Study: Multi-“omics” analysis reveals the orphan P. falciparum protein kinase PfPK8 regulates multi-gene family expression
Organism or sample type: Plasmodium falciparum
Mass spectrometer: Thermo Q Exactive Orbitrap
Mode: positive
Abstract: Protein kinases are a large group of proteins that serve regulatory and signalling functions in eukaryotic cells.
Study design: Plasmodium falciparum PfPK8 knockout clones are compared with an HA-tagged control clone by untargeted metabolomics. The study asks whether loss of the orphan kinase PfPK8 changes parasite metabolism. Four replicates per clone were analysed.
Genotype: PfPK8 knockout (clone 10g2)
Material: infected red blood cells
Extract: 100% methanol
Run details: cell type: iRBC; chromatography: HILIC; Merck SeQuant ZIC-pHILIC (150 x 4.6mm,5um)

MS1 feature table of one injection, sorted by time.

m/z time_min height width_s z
499.403 0.14 1.1e5 10 -
475.325 0.24 1.3e5 10 -
100.112 0.26 1.2e5 8 -
340.204 0.36 2.0e5 11 -
132.965 0.41 1.7e5 8 -
100.112 0.49 1.2e5 8 -
340.203 0.69 1.9e5 25 -
100.112 0.71 1.2e5 26 -
340.303 0.74 4.2e5 17 2
453.411 0.74 1.8e5 16 -
276.728 0.76 1.1e6 214 1
132.965 0.76 1.8e5 5 -
343.306 0.76 1.5e5 83 -
340.224 0.77 2.2e5 15 -
334.259 1.02 1.4e5 20 -
340.225 1.11 2.3e5 13 -
100.112 1.19 1.3e5 9 -
340.216 1.36 4.1e5 7 -
100.112 1.37 1.4e5 10 -
100.112 1.44 1.2e5 18 -
340.203 1.52 1.9e5 15 -
340.303 1.54 3.5e5 5 2
132.965 1.61 1.8e5 9 -
100.112 1.93 1.3e5 20 -
146.081 2.10 2.5e5 175 -
340.204 2.10 2.4e5 20 -
100.112 2.10 1.2e5 6 -
209.069 2.34 1.5e5 159 -
340.805 2.34 1.4e5 4 -
130.966 2.44 3.2e5 6 -
132.965 2.75 1.4e5 7 -
340.315 2.79 1.6e5 28 -
101.071 3.13 3.4e5 150 -
130.050 3.13 2.4e5 137 -
133.086 3.13 1.4e5 69 -
132.965 3.13 1.3e5 21 -
100.112 3.13 1.3e5 18 -
340.191 3.13 1.3e5 6 -
334.259 3.20 1.1e5 31 -
100.112 3.25 1.3e5 5 -
453.276 3.26 1.8e5 7 -
340.328 3.26 1.2e5 24 -
340.215 3.28 4.4e5 8 -
193.095 3.28 1.3e5 64 -
340.303 3.33 3.2e5 33 -
100.112 3.33 1.3e5 17 -
453.411 3.41 1.6e5 31 -
270.728 3.45 1.6e5 41 2
1001.757 3.51 2.1e5 7 -
340.203 3.51 2.0e5 16 -
1033.824 3.51 1.7e5 5 -
976.755 3.51 1.6e5 5 -
1059.836 3.51 1.5e5 6 -
85.173 3.53 4.7e5 3 -
1027.778 3.53 2.9e5 7 -
815.697 3.53 2.6e5 11 1
88.175 3.53 2.6e5 3 -
1024.754 3.53 2.3e5 5 -
526.374 3.53 1.8e5 13 -
270.316 3.53 1.4e5 69 -
1003.777 3.55 3.5e5 8 -
85.284 3.55 2.7e5 4 -
1053.790 3.55 1.8e5 8 -
88.060 3.56 2.2e5 9 -
1006.791 3.56 1.3e5 7 -
90.617 3.56 1.2e5 4 -
87.727 3.58 3.2e5 5 -
87.391 3.58 2.0e5 4 -
1016.784 3.58 1.4e5 10 -
85.284 3.59 6.9e5 4 -
828.572 3.59 2.5e5 13 -
825.560 3.59 1.5e5 10 -
90.281 3.59 1.2e5 7 -
627.532 3.61 5.9e5 18 -
769.499 3.61 5.1e5 12 1
806.585 3.61 2.5e5 3 -
735.513 3.61 2.1e5 14 -
823.545 3.61 2.0e5 14 -
85.396 3.61 1.5e5 14 -
85.060 3.62 4.1e5 8 -
90.506 3.62 3.9e5 14 -
90.618 3.62 2.3e5 5 -
788.602 3.62 2.0e5 7 -
625.517 3.64 1.0e6 15 -
745.501 3.64 9.0e5 14 -
88.175 3.64 7.9e5 16 -
85.284 3.64 7.8e5 7 -
753.547 3.64 7.5e5 18 -
800.545 3.64 6.3e5 14 1
87.951 3.64 6.3e5 18 -
598.491 3.64 3.7e5 9 -
651.534 3.64 2.9e5 18 1
587.503 3.64 2.6e5 9 -
579.525 3.65 7.3e5 19 -
799.544 3.65 4.8e5 12 -
797.531 3.67 7.0e5 15 -
589.518 3.67 5.7e5 18 -
802.559 3.67 5.4e5 17 1
177.091 3.67 1.6e5 7 -
197.889 3.67 1.2e5 8 -
